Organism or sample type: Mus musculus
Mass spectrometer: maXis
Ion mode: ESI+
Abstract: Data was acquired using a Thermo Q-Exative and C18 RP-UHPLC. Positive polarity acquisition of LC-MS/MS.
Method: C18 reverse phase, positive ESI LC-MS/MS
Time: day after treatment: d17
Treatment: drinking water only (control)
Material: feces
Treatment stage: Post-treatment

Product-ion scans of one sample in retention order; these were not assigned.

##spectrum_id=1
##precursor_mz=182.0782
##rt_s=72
#mz  RA
80.055  1131
91.055  2292
92.059  1267
95.973  1086
97.968  1689
108.025  1222
109.063  3921
120.953  1855
123.044  10000
125.057  1086
137.060  3333
139.007  1071
156.975  1056
174.987  1523
//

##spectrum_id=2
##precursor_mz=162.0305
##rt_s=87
#mz  RA
89.039  2340
98.975  927
107.051  1567
114.036  1181
115.043  1302
116.049  10000
116.930  1093
117.032  971
117.060  1655
127.014  861
133.051  2285
134.942  883
143.034  1567
144.043  4326
//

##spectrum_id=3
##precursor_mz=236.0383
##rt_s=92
#mz  RA
116.050  1691
134.061  3311
144.043  3452
162.054  10000
163.057  1942
174.023  1532
184.008  1669
200.002  1661
202.017  2223
206.013  3352
218.012  2051
220.027  2620
224.021  1589
226.037  1439
//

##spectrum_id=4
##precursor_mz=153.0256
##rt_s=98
#mz  RA
89.036  3213
97.114  1896
115.042  2795
116.026  3911
116.049  10000
117.056  3572
128.024  2275
129.995  1976
134.060  1956
144.043  7725
145.052  3533
146.057  1917
148.005  4351
148.038  7925
//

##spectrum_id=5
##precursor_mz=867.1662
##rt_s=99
#mz  RA
264.018  442
282.028  634
453.060  10000
454.063  2139
455.065  322
471.070  2488
472.073  767
//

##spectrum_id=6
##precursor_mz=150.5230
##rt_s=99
#mz  RA
89.041  3274
92.049  2065
101.038  1736
105.057  2505
110.014  3032
115.039  2483
116.049  3318
117.057  10000
128.021  3560
134.057  2571
144.044  2834
146.044  2131
146.062  2461
148.007  4307
//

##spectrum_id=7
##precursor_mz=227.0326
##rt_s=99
#mz  RA
116.050  3196
134.061  1903
144.045  3301
162.055  10000
163.057  1183
184.008  1646
190.017  1036
192.033  1638
200.001  1339
202.017  1610
206.012  1384
218.011  1138
220.027  2261
224.022  1495
//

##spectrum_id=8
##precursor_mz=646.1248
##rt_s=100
#mz  RA
162.056  1190
230.041  1531
268.033  813
393.065  3384
394.069  869
395.080  1059
411.076  6392
412.074  2028
437.082  3403
438.084  1882
439.071  10000
440.073  3264
441.068  923
457.081  3232
//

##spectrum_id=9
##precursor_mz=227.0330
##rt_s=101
#mz  RA
116.049  2646
134.061  1929
144.043  3579
162.054  10000
163.058  1196
174.021  1399
184.007  1630
184.970  1095
200.002  1854
202.016  1311
206.011  2291
208.028  1321
218.014  1859
220.027  2269
//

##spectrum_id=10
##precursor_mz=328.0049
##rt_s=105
#mz  RA
146.057  2457
162.056  10000
174.020  2472
205.016  2739
206.009  2837
220.027  1882
223.026  2515
224.022  2289
236.024  2177
246.010  2360
256.056  1952
264.019  3765
268.113  1882
282.028  3862
//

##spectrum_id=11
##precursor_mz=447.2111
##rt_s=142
#mz  RA
123.042  556
129.099  616
145.029  2494
175.041  1064
177.054  10000
178.059  1160
181.057  1017
201.054  604
207.000  562
251.139  622
300.093  574
311.088  993
323.098  921
359.112  699
//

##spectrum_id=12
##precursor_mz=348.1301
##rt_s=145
#mz  RA
132.044  8911
133.050  1910
134.064  1252
137.048  1719
146.063  1225
154.121  1115
216.114  1554
244.107  5146
248.146  2450
249.130  1152
266.002  1316
330.118  10000
331.120  2395
348.130  5713
//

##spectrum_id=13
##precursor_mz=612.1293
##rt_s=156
#mz  RA
146.059  728
192.065  593
230.012  5098
231.014  603
248.022  7959
249.028  745
257.030  829
266.032  8462
267.035  1241
284.044  1321
421.070  10000
422.072  2832
423.080  537
439.079  2913
//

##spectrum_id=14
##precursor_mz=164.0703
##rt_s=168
#mz  RA
91.055  2319
94.065  2172
104.050  5122
116.050  1438
117.058  1868
118.065  6099
119.047  2654
122.060  10000
128.048  4124
130.065  2455
133.057  1573
134.060  2299
146.057  1920
164.069  7407
//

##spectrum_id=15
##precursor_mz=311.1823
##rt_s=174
#mz  RA
120.083  2063
121.071  2454
121.079  3420
130.064  3364
137.059  2081
142.080  2119
148.078  2026
168.081  2026
194.096  2007
205.016  2695
285.102  2230
293.172  4070
294.175  2045
311.182  10000
//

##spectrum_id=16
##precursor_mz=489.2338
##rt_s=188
#mz  RA
159.111  1954
177.054  2581
178.056  1143
187.143  1302
205.118  1804
255.101  3279
269.033  1556
271.150  1246
287.046  1665
297.110  2595
366.172  1107
409.175  1406
471.224  2063
489.233  10000
//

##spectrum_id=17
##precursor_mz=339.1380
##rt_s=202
#mz  RA
116.072  4319
120.080  4780
154.016  7402
172.027  10000
205.084  3857
206.050  3835
208.049  3984
245.105  7192
251.103  3774
254.112  3857
265.084  5786
271.094  7358
292.088  3689
319.088  4067
//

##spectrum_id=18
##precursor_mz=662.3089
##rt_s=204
#mz  RA
178.057  1669
243.127  1564
301.145  2055
398.206  2127
399.202  2127
453.209  2877
497.238  4130
499.252  3577
541.262  2305
617.279  5298
618.285  4578
625.274  2055
643.296  1690
662.307  10000
//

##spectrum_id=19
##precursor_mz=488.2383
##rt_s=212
#mz  RA
108.045  1902
110.070  1549
120.080  1549
122.061  2341
126.055  2195
130.063  1558
138.054  4192
148.040  1653
166.050  10000
167.055  1428
211.142  1290
233.127  4373
295.162  3030
488.237  2744
//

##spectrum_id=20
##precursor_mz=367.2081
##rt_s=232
#mz  RA
116.068  1189
120.078  1376
121.103  1148
130.065  993
131.084  1107
147.116  1189
161.101  1323
199.108  1096
209.118  1127
228.039  1127
233.115  1024
285.174  1665
365.188  1251
367.207  10000
//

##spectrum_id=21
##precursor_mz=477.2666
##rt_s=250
#mz  RA
120.079  738
228.047  652
333.175  641
347.199  771
351.182  1437
352.186  688
369.062  861
369.193  947
387.076  638
405.245  9761
406.249  1632
407.250  811
475.273  671
477.266  10000
//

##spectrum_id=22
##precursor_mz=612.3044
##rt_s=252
#mz  RA
120.080  202
253.088  127
297.140  131
303.171  285
311.173  175
365.146  153
366.154  211
367.164  137
369.060  185
464.272  147
490.227  343
512.326  129
610.364  195
612.304  10000
//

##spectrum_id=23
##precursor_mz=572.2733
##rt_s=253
#mz  RA
116.070  648
120.082  694
126.055  487
137.056  499
153.088  550
167.064  474
184.072  1083
211.145  487
229.160  474
267.162  555
283.159  478
329.651  558
439.183  703
572.273  10000
//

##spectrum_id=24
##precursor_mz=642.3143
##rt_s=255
#mz  RA
98.059  507
180.100  617
187.148  640
191.067  447
228.091  622
229.072  447
257.126  521
273.161  461
303.173  557
309.174  447
347.059  691
542.304  465
547.382  525
642.315  10000
//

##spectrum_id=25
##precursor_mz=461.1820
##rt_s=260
#mz  RA
130.055  1819
156.073  2671
177.127  1677
185.129  1342
229.121  1497
265.085  1510
281.095  1600
287.089  1626
304.194  1858
345.095  1394
356.124  1691
373.146  1974
459.280  10000
461.180  2554
//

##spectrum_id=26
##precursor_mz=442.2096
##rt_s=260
#mz  RA
137.057  10000
159.118  1888
249.061  2112
250.144  3201
256.061  1855
291.063  1855
293.216  1840
298.108  1744
320.153  1760
323.089  3345
331.078  1808
423.236  1952
439.188  2224
440.248  1904
//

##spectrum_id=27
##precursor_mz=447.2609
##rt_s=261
#mz  RA
110.071  539
131.085  426
133.032  426
134.026  706
149.132  639
169.137  519
177.053  593
223.130  539
369.199  593
375.234  10000
376.237  2952
377.238  496
445.258  815
447.257  7275
//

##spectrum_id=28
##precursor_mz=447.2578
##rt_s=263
#mz  RA
119.085  602
136.060  614
149.128  381
175.117  384
211.065  378
227.181  357
337.249  359
351.186  608
369.192  446
375.234  10000
376.236  1534
377.235  851
445.256  659
447.257  6313
//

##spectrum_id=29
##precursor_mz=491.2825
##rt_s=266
#mz  RA
118.068  424
130.085  499
255.170  424
333.175  1202
349.165  567
351.186  772
369.193  1031
387.209  473
419.260  10000
420.262  2695
421.265  450
473.295  502
475.313  567
491.282  8770
//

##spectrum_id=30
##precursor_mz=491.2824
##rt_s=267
#mz  RA
130.083  641
145.100  700
166.085  645
272.171  538
339.189  586
349.164  619
351.185  1116
369.190  1444
370.198  578
419.262  8188
420.266  1606
421.267  825
433.276  818
491.283  10000
//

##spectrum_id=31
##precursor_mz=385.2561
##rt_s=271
#mz  RA
95.089  1166
109.106  1189
120.079  1677
133.098  1211
149.154  1044
162.099  1200
171.116  1155
199.146  1144
213.163  1100
249.093  1089
275.131  1078
355.086  1633
383.249  1877
385.254  10000
//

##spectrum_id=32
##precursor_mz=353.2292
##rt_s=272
#mz  RA
121.068  1221
143.089  1378
145.098  1543
161.134  982
162.089  999
163.072  1552
181.102  866
199.143  949
201.161  999
225.169  850
230.028  990
294.237  1039
351.210  2145
353.227  10000
//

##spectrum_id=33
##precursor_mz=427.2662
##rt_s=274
#mz  RA
93.073  640
95.087  799
137.059  979
147.113  819
159.118  759
177.090  809
200.156  819
237.134  664
253.187  784
319.060  799
353.246  1164
425.210  750
425.248  1409
427.264  10000
//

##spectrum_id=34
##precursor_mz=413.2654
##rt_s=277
#mz  RA
86.097  1464
106.091  1348
126.094  1476
130.116  1104
166.102  1143
168.984  1194
172.085  1245
191.138  1259
203.105  1207
256.097  1130
339.226  1117
365.161  1284
395.290  1438
413.264  10000
//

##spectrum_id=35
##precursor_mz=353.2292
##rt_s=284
#mz  RA
109.099  1201
133.103  801
149.096  770
151.038  701
159.115  824
183.115  955
194.082  654
200.153  963
223.145  908
241.106  708
269.104  831
335.183  793
351.213  1047
353.227  10000
//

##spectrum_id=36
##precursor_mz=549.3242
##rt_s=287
#mz  RA
120.081  444
151.117  474
177.053  735
419.265  424
430.295  384
477.301  5000
478.306  1159
491.312  357
529.349  438
532.383  357
546.350  411
547.325  892
547.375  2205
549.325  10000
//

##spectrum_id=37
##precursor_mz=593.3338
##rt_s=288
#mz  RA
180.101  374
301.108  367
343.164  6182
344.171  10000
345.175  2166
466.235  377
467.241  370
468.248  2108
469.254  1707
470.259  584
521.330  1636
522.333  718
591.310  732
593.340  5596
//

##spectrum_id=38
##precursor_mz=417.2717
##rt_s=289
#mz  RA
131.084  740
132.009  711
133.103  798
145.099  711
181.054  748
187.076  2141
230.117  2170
237.079  922
269.110  733
294.107  864
313.152  1974
351.185  1045
415.213  892
417.270  10000
//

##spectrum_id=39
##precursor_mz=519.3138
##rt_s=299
#mz  RA
144.081  188
171.092  204
197.106  251
197.128  410
199.088  169
200.144  202
215.118  337
227.153  310
328.199  335
389.250  195
447.292  7295
448.295  2678
449.297  300
519.314  10000
//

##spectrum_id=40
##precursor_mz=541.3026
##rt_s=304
#mz  RA
116.071  1962
120.080  2430
131.067  1334
138.092  4343
154.082  1305
207.148  2720
223.179  1375
251.175  10000
252.179  2021
263.137  3625
279.168  6592
280.173  1345
426.238  2062
427.237  1653
//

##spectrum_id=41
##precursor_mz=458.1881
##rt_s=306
#mz  RA
95.049  661
100.994  586
145.098  741
241.069  567
317.177  6333
318.182  1041
335.189  10000
336.193  2068
337.193  750
351.183  680
353.198  7036
354.203  1786
355.202  956
447.248  605
//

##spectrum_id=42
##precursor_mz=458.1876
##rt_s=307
#mz  RA
109.101  578
119.085  952
149.092  583
159.115  573
161.135  669
225.196  573
283.119  621
317.177  6108
318.182  1873
335.189  10000
336.191  2869
353.201  5459
354.206  969
455.261  1108
//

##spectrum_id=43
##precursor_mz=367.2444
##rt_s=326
#mz  RA
93.071  1024
105.070  706
111.081  757
136.072  1144
159.119  706
215.147  852
217.199  766
239.181  731
251.142  835
264.015  1016
334.310  1222
347.300  731
365.314  912
367.244  10000
//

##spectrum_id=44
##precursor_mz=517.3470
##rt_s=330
#mz  RA
395.229  1225
413.235  2491
429.229  1473
431.246  4487
432.250  1204
447.241  2223
448.243  1232
449.255  4343
465.251  4824
466.253  2092
467.267  2739
501.354  1659
515.333  3406
517.349  10000
//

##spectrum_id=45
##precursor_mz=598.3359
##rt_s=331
#mz  RA
146.060  1106
162.055  10000
163.057  975
180.102  354
188.069  333
190.049  3938
191.053  607
199.156  331
208.060  6084
209.063  757
211.141  333
337.247  471
355.261  893
357.278  349
//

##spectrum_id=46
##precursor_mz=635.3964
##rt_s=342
#mz  RA
95.087  139
133.106  126
173.094  138
323.175  126
337.251  159
413.267  171
447.292  128
465.258  117
563.375  3887
564.380  976
565.388  136
632.399  174
633.408  143
635.397  10000
//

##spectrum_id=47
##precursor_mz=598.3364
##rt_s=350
#mz  RA
144.044  262
162.055  10000
163.058  886
164.059  214
190.049  5283
191.053  491
208.060  6772
209.063  852
245.154  392
259.168  222
337.248  377
355.262  3879
356.265  1094
357.268  293
//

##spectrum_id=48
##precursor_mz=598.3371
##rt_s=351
#mz  RA
146.060  416
162.055  10000
163.058  1337
190.049  5425
191.052  523
199.146  336
208.060  7183
209.063  571
227.179  337
245.153  335
247.169  372
319.244  392
355.262  4097
356.265  1249
//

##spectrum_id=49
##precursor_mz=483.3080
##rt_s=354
#mz  RA
107.049  762
107.087  932
149.093  912
151.077  816
188.067  721
201.126  993
207.137  714
264.017  844
335.188  1456
353.206  1021
435.248  1279
445.287  884
463.278  837
483.308  10000
//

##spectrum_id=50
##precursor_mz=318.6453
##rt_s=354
#mz  RA
107.083  2878
159.119  2590
200.001  2634
202.016  6787
218.013  3103
220.027  5381
224.021  3025
238.037  4397
246.007  8672
254.032  3159
264.018  9888
265.018  2512
282.026  10000
283.031  4185
//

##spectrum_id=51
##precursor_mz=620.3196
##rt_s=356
#mz  RA
230.042  10000
231.047  1399
288.928  929
393.970  1057
413.267  3845
413.976  1078
414.268  1223
415.971  807
455.987  2013
475.992  880
477.987  1925
540.005  3745
558.019  1582
620.318  6294
//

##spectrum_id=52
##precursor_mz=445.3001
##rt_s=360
#mz  RA
103.058  615
109.100  635
119.085  750
131.087  590
136.924  545
149.096  525
153.100  905
159.116  640
163.144  520
174.126  670
209.125  540
427.354  520
443.275  1295
445.300  10000
//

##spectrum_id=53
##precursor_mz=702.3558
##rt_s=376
#mz  RA
263.162  3875
281.111  2687
282.179  2687
293.207  3406
317.215  3344
357.272  4842
413.258  3125
415.281  2595
447.229  2656
531.293  2687
539.320  10000
540.256  3281
620.293  4783
644.007  2875
//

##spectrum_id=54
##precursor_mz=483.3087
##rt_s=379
#mz  RA
149.096  2133
331.197  1471
333.240  2291
334.247  1152
393.311  1127
425.185  1054
435.244  1299
437.266  2524
438.266  1447
441.321  1226
445.212  1066
447.240  1115
481.334  2291
483.306  10000
//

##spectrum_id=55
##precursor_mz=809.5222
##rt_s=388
#mz  RA
117.094  191
167.098  199
213.125  191
333.197  262
335.213  224
338.169  191
351.253  244
369.189  207
471.272  204
681.050  202
737.501  580
738.504  418
739.512  234
809.521  10000
//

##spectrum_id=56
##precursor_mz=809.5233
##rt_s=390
#mz  RA
187.106  162
263.166  136
351.251  182
371.216  162
464.966  184
480.259  142
481.326  157
563.384  179
597.832  144
737.503  695
738.503  339
739.507  177
807.418  140
809.522  10000
//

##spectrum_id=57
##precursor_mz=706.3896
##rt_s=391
#mz  RA
129.107  461
264.234  468
333.237  638
335.247  626
351.251  486
366.413  486
389.161  543
451.257  543
549.310  537
591.306  537
691.726  518
703.381  790
704.384  1005
706.388  10000
//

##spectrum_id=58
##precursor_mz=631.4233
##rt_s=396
#mz  RA
162.056  285
230.042  463
317.178  3713
318.184  837
333.179  515
334.146  334
335.189  10000
336.192  2341
337.198  408
339.180  374
353.199  5522
354.201  788
371.210  391
427.277  503
//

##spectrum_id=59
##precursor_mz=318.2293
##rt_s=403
#mz  RA
77.037  5732
96.090  6294
98.980  5522
119.087  5596
155.036  7974
161.135  10000
175.073  5312
179.147  5664
189.042  6924
191.075  5244
195.066  5176
293.184  5176
305.122  5312
313.203  5522
//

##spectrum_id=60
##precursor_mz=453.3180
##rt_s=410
#mz  RA
109.098  1538
115.037  1515
137.140  1191
158.966  983
174.106  1422
187.031  1029
191.106  1237
317.206  959
333.167  971
337.204  1538
339.164  1086
351.357  1017
451.189  1052
453.317  10000
//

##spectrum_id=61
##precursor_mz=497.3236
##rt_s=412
#mz  RA
97.104  546
128.047  439
206.077  481
263.163  683
309.129  475
323.751  505
345.235  487
355.215  564
367.262  445
380.849  445
479.313  772
493.079  451
495.309  760
497.324  10000
//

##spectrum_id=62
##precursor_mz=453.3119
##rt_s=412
#mz  RA
147.117  6953
149.096  4528
169.095  4440
230.011  4260
237.168  4934
248.885  3990
263.166  3990
271.198  4216
315.186  5292
317.242  8698
337.207  10000
353.194  4216
355.218  3857
362.273  4619
//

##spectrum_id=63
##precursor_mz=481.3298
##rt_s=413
#mz  RA
77.039  490
104.107  588
125.002  731
133.102  436
171.115  638
181.023  392
184.073  441
195.117  407
236.073  544
258.178  417
263.082  505
308.293  588
479.313  407
481.329  10000
//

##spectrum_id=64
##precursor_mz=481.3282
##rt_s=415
#mz  RA
95.087  865
104.104  1365
145.100  1340
153.093  963
219.016  950
246.157  877
310.312  1412
344.225  1304
361.970  999
378.178  877
397.261  1705
398.277  1121
421.130  865
481.327  10000
//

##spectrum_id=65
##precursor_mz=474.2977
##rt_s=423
#mz  RA
91.058  2473
95.088  2035
109.102  1925
119.087  1877
145.101  2410
159.119  1971
175.147  1831
177.162  2159
189.164  2927
201.163  3677
247.163  1831
438.291  2693
438.785  4099
474.297  10000
//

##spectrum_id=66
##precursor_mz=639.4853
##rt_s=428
#mz  RA
173.097  1032
321.207  2030
339.219  10000
340.221  2064
341.206  1204
357.228  7705
357.276  1181
358.233  2168
359.217  1055
375.241  7007
376.246  2018
599.901  1743
636.407  1686
639.484  1960
//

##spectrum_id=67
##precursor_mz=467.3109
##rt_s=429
#mz  RA
98.984  463
121.100  492
134.110  510
149.142  457
161.131  457
291.241  410
317.241  1090
339.222  416
385.174  633
419.249  551
429.295  809
464.307  492
465.307  792
467.312  10000
//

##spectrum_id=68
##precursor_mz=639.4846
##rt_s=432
#mz  RA
175.130  732
313.213  1122
319.222  2435
321.212  1674
339.220  8296
340.222  2610
346.271  4998
347.274  972
357.230  10000
358.231  2441
359.245  768
375.241  3677
376.246  1511
639.488  3076
//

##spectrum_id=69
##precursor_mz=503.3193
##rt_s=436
#mz  RA
88.043  1091
133.106  855
165.056  855
191.065  855
203.154  900
207.166  866
229.066  922
326.892  934
467.306  6860
467.803  4331
468.302  1586
468.359  855
500.383  956
503.318  10000
//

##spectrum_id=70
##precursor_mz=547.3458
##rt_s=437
#mz  RA
80.951  640
157.092  942
158.110  605
167.065  622
270.309  658
281.107  658
293.202  613
345.237  925
375.195  906
491.282  826
518.337  800
519.343  1405
529.314  622
547.346  10000
//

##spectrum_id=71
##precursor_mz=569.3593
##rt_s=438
#mz  RA
97.063  987
104.996  906
133.085  894
135.030  960
175.149  906
226.089  1200
246.136  1306
262.918  894
293.175  933
323.854  1346
360.369  1227
431.016  1013
475.311  894
569.361  10000
//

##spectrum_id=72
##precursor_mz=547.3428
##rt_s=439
#mz  RA
105.070  1711
145.101  2004
161.076  1931
203.108  1907
214.122  1663
243.172  1931
315.184  1760
343.220  2372
343.885  1663
398.158  1858
424.831  1736
511.335  2152
545.342  2935
547.342  10000
//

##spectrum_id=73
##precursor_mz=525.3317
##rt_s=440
#mz  RA
136.088  804
213.918  793
249.180  782
270.224  861
337.208  939
389.220  861
390.211  972
390.850  782
455.357  782
481.362  3005
482.366  3699
496.328  1364
523.303  1039
525.331  10000
//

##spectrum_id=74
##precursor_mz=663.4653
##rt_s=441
#mz  RA
166.092  886
184.124  910
335.160  886
343.224  1418
347.286  815
357.231  1549
391.215  828
570.869  886
628.405  1631
628.904  3333
629.031  875
629.409  1501
661.448  1277
663.465  10000
//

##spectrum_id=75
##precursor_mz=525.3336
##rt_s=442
#mz  RA
79.055  676
86.095  724
95.089  911
158.993  705
226.185  695
240.107  774
298.124  735
362.228  685
429.280  705
482.370  823
496.332  1097
496.832  1312
523.408  793
525.333  10000
//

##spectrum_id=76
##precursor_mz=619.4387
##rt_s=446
#mz  RA
290.923  506
315.189  419
321.235  592
331.954  607
338.213  549
351.959  520
415.976  742
455.987  578
477.986  698
540.006  3235
558.019  1055
591.378  684
591.889  578
619.437  10000
//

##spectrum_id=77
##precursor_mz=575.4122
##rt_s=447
#mz  RA
117.092  627
133.103  338
257.189  399
297.201  356
305.205  338
313.731  373
321.209  413
326.205  356
449.855  347
489.804  351
540.356  1075
547.357  413
573.384  334
575.411  10000
//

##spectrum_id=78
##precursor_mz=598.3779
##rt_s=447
#mz  RA
142.937  564
175.130  750
273.169  630
297.238  790
301.139  969
302.138  717
477.267  544
489.817  531
505.322  644
562.364  843
562.400  690
562.878  823
569.375  942
598.380  10000
//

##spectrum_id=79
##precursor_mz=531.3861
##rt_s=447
#mz  RA
129.100  371
137.059  402
137.094  344
166.118  375
259.142  335
281.038  344
329.180  503
382.231  353
496.329  2290
496.832  1179
497.332  679
497.828  406
513.161  353
531.386  10000
//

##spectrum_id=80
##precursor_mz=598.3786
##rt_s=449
#mz  RA
117.098  358
135.118  463
162.060  390
233.068  381
277.209  395
301.138  697
322.273  766
334.241  390
517.525  454
543.680  399
569.373  821
569.506  417
569.876  651
598.377  10000
//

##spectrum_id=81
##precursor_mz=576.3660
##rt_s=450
#mz  RA
76.983  366
103.040  366
183.119  343
198.155  357
233.080  343
292.899  375
301.142  1107
313.205  380
375.201  565
433.231  394
547.365  746
547.869  570
549.334  426
576.364  10000
//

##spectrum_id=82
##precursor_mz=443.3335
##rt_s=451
#mz  RA
105.070  547
113.055  462
131.085  468
133.097  631
149.097  800
164.954  475
179.104  468
191.177  455
227.178  533
253.925  455
255.214  482
355.217  521
375.175  521
443.333  10000
//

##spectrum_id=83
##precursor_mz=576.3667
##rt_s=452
#mz  RA
101.064  557
179.178  528
240.098  550
264.732  550
299.144  600
318.163  875
358.281  542
375.200  673
540.870  839
547.859  687
547.885  550
548.363  940
573.304  730
576.362  10000
//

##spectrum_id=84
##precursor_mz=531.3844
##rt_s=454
#mz  RA
139.037  337
218.164  375
252.145  391
286.085  386
287.083  429
312.247  364
321.209  380
496.329  798
496.462  380
496.826  717
497.328  782
498.080  359
529.168  375
531.388  10000
//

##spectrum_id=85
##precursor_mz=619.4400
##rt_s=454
#mz  RA
309.947  633
311.949  586
322.880  715
331.957  732
393.969  685
413.979  1177
415.972  938
455.984  1242
475.997  1072
477.991  961
540.004  3867
541.023  1002
558.012  914
619.440  10000
//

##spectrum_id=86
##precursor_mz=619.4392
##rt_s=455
#mz  RA
165.089  1191
171.115  1356
248.913  1483
309.243  1547
331.959  1331
351.959  1978
393.981  2065
413.975  1940
455.986  1382
477.990  2700
540.007  5283
558.019  2446
617.374  1281
619.439  10000
//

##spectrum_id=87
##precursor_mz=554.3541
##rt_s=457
#mz  RA
91.055  974
107.082  1003
130.080  1089
267.203  974
322.889  974
331.170  1003
345.879  974
389.210  1691
458.797  1031
504.861  1118
525.354  1376
526.871  974
533.829  1003
554.356  10000
//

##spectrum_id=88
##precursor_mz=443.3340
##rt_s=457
#mz  RA
91.053  412
92.960  300
102.959  291
107.086  286
133.097  295
135.118  295
149.096  313
150.081  313
151.071  291
191.107  340
191.142  322
309.696  291
366.056  300
443.333  10000
//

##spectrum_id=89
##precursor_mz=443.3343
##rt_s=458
#mz  RA
109.064  533
109.099  1038
121.107  685
123.081  616
133.100  816
138.104  505
149.127  519
150.134  616
233.074  477
301.207  567
315.094  671
424.368  512
441.325  747
443.333  10000
//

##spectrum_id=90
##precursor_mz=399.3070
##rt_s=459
#mz  RA
81.070  802
109.099  719
123.084  719
138.092  774
161.134  682
185.145  746
231.248  701
272.125  1189
314.690  682
319.189  922
337.201  737
355.214  1262
369.295  710
399.306  10000
//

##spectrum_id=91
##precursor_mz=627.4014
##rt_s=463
#mz  RA
99.077  284
135.118  292
301.140  739
317.203  341
331.223  330
335.190  439
348.283  939
361.179  330
373.126  295
551.949  557
598.394  549
598.900  523
624.042  314
627.400  10000
//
